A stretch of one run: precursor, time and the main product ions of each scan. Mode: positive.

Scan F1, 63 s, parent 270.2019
211.147 = 100 | 183.154 = 74 | 166.128 = 15 | 98.063 = 14 | 113.112 = 9 |
212.154 = 8 | 270.198 = 6 | 141.107 = 5 | 138.132 = 5 | 184.155 = 4 |
253.170 = 4

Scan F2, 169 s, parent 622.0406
622.031 = 100 | 540.006 = 16 | 477.991 = 7 | 475.992 = 5 | 558.019 = 5 |
393.970 = 4 | 413.981 = 4 | 455.990 = 3 | 331.957 = 3 | 415.970 = 3 |
351.962 = 2 | 289.947 = 2 | 309.958 = 2 | 541.016 = 1 | 274.935 = 1 |
248.923 = 1 | 478.988 = 1 | 290.936 = 1 | 353.958 = 1 | 292.930 = 1 |
125.998 = 1 | 391.979 = 1 | 288.931 = 1 | 269.941 = 1 | 311.953 = 1 |
291.941 = 1 | 333.954 = 1 | 349.964 = 1

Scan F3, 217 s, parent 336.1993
120.086 = 100 | 177.105 = 11 | 121.090 = 10 | 103.059 = 4

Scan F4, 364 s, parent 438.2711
297.245 = 100 | 298.249 = 15 | 266.253 = 12 | 267.258 = 3 | 299.252 = 3 |
303.121 = 2 | 149.142 = 2

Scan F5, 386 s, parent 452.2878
311.262 = 100 | 312.266 = 19 | 280.268 = 18 | 237.226 = 5 | 281.272 = 3

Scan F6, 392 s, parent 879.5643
299.261 = 100 | 440.278 = 34 | 300.266 = 18 | 422.268 = 16 | 379.227 = 8 |
441.282 = 7 | 268.268 = 6 | 423.269 = 4 | 216.066 = 3

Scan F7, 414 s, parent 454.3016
313.277 = 100 | 314.280 = 27 | 282.284 = 12 | 451.233 = 11 | 283.281 = 4 |
452.238 = 4 | 257.251 = 4 | 315.280 = 3 | 239.241 = 2

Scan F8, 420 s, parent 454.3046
313.277 = 100 | 314.280 = 26 | 282.285 = 20 | 109.104 = 3 | 283.287 = 3 |
315.278 = 2 | 239.241 = 2

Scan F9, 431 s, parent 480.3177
339.293 = 100 | 340.296 = 20 | 308.298 = 15 | 265.256 = 4 | 309.300 = 3 |
247.248 = 3 | 341.305 = 2

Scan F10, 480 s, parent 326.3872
186.226 = 100 | 187.231 = 18 | 184.210 = 13

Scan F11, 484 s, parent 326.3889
186.226 = 100 | 187.230 = 18 | 184.209 = 9

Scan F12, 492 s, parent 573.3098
196.093 = 100 | 333.088 = 89

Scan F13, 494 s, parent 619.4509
540.008 = 100 | 477.991 = 34 | 331.956 = 30 | 393.970 = 30 | 558.017 = 28 |
475.996 = 26 | 455.995 = 18 | 413.976 = 17 | 309.955 = 15 | 415.970 = 14 |
353.958 = 11 | 289.949 = 11 | 351.958 = 10 | 411.983 = 9 | 290.933 = 9 |
287.951 = 9 | 329.966 = 8

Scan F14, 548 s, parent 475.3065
307.112 = 100 | 251.050 = 96 | 363.172 = 71 | 308.117 = 16 | 364.180 = 13 |
252.054 = 13 | 175.019 = 3

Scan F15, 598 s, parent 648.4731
507.441 = 100 | 508.441 = 32 | 509.447 = 11 | 237.225 = 8 | 311.256 = 5 |
280.266 = 4 | 240.234 = 3

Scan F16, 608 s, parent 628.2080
355.070 = 100 | 299.065 = 71 | 285.013 = 64 | 223.067 = 56 | 225.047 = 46 |
356.072 = 33 | 359.030 = 32 | 300.064 = 25 | 281.054 = 25 | 267.002 = 21 |
357.067 = 18 | 286.012 = 14 | 301.061 = 11 | 224.069 = 11 | 341.019 = 11 |
226.047 = 10 | 303.023 = 10 | 360.027 = 9 | 207.034 = 8 | 361.026 = 6 |
371.101 = 6 | 373.081 = 6 | 282.054 = 6 | 149.050 = 6 | 268.986 = 6 |
167.059 = 6 | 287.012 = 5 | 283.039 = 5

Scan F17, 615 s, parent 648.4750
507.443 = 100 | 508.443 = 41 | 509.449 = 12 | 109.106 = 7 | 135.121 = 5 |
209.193 = 5 | 237.227 = 5 | 299.261 = 4 | 268.268 = 4 | 223.210 = 4 |
240.240 = 3 | 123.120 = 3 | 297.250 = 3 | 211.211 = 3

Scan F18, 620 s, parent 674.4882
533.455 = 100 | 534.461 = 36 | 535.467 = 13 | 237.226 = 12 | 280.267 = 12 |
109.104 = 8 | 311.260 = 7 | 121.107 = 6 | 266.251 = 6 | 537.492 = 6 |
297.246 = 5 | 223.208 = 4

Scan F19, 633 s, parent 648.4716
507.442 = 100 | 508.446 = 45 | 509.456 = 29 | 299.264 = 9 | 109.106 = 7 |
254.257 = 6 | 268.267 = 6 | 510.459 = 5

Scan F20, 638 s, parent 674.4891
533.456 = 100 | 534.460 = 35 | 237.224 = 13 | 280.264 = 10 | 535.465 = 10 |
121.105 = 10 | 223.210 = 9 | 219.213 = 7 | 311.262 = 7 | 338.345 = 6 |
149.136 = 6 | 266.250 = 5 | 297.241 = 5 | 205.199 = 4 | 95.091 = 4 |
321.320 = 3 | 109.106 = 3 | 123.124 = 3 | 536.479 = 3 | 537.488 = 3

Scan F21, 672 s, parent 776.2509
355.071 = 100 | 299.064 = 49 | 359.030 = 42 | 223.067 = 31 | 285.013 = 29 |
356.072 = 27 | 357.068 = 19 | 281.055 = 17 | 429.088 = 17 | 300.067 = 14 |
371.103 = 14 | 360.029 = 14 | 225.048 = 12 | 341.021 = 12 | 267.002 = 10 |
373.087 = 8 | 286.014 = 8 | 430.088 = 6 | 415.038 = 6 | 224.069 = 6 |
297.086 = 6 | 372.103 = 5 | 361.029 = 5 | 167.059 = 4 | 149.050 = 4 |
239.099 = 4 | 287.008 = 4 | 431.085 = 4

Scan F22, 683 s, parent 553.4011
313.185 = 100 | 314.188 = 17 | 263.201 = 5 | 315.184 = 5 | 312.176 = 2

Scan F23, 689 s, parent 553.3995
313.183 = 100 | 314.186 = 16 | 263.202 = 6 | 315.182 = 5 | 312.180 = 4

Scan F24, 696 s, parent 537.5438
282.285 = 100 | 283.287 = 19 | 281.302 = 14 | 299.309 = 12 | 300.315 = 4

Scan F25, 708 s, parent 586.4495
474.312 = 100 | 418.249 = 42 | 475.317 = 38 | 530.372 = 34 | 362.195 = 12 |
531.377 = 10 | 419.251 = 9 | 306.129 = 7 | 324.215 = 4 | 532.377 = 4

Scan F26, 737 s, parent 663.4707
495.268 = 100 | 439.206 = 57 | 551.329 = 50 | 496.269 = 42 | 383.143 = 24 |
552.337 = 22 | 607.393 = 18 | 440.206 = 14 | 327.082 = 8 | 608.398 = 6 |
553.345 = 6 | 497.269 = 5

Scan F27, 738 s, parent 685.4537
496.277 = 100

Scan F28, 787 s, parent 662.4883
521.457 = 100 | 522.458 = 45 | 523.467 = 14 | 268.265 = 7 | 149.140 = 6 |
266.252 = 6 | 299.260 = 6 | 297.246 = 5 | 109.107 = 5 | 524.476 = 4 |
225.225 = 4 | 223.210 = 3 | 205.199 = 3 | 267.255 = 2

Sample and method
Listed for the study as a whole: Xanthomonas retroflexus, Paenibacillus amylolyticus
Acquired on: microTOF LC
Preparation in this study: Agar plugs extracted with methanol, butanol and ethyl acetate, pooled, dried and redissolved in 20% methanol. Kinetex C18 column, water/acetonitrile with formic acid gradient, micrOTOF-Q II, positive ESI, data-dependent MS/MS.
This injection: medium: 50% tryptic soy agar; time: 48 h; extract: pooled methanol, butanol and ethyl acetate
Title: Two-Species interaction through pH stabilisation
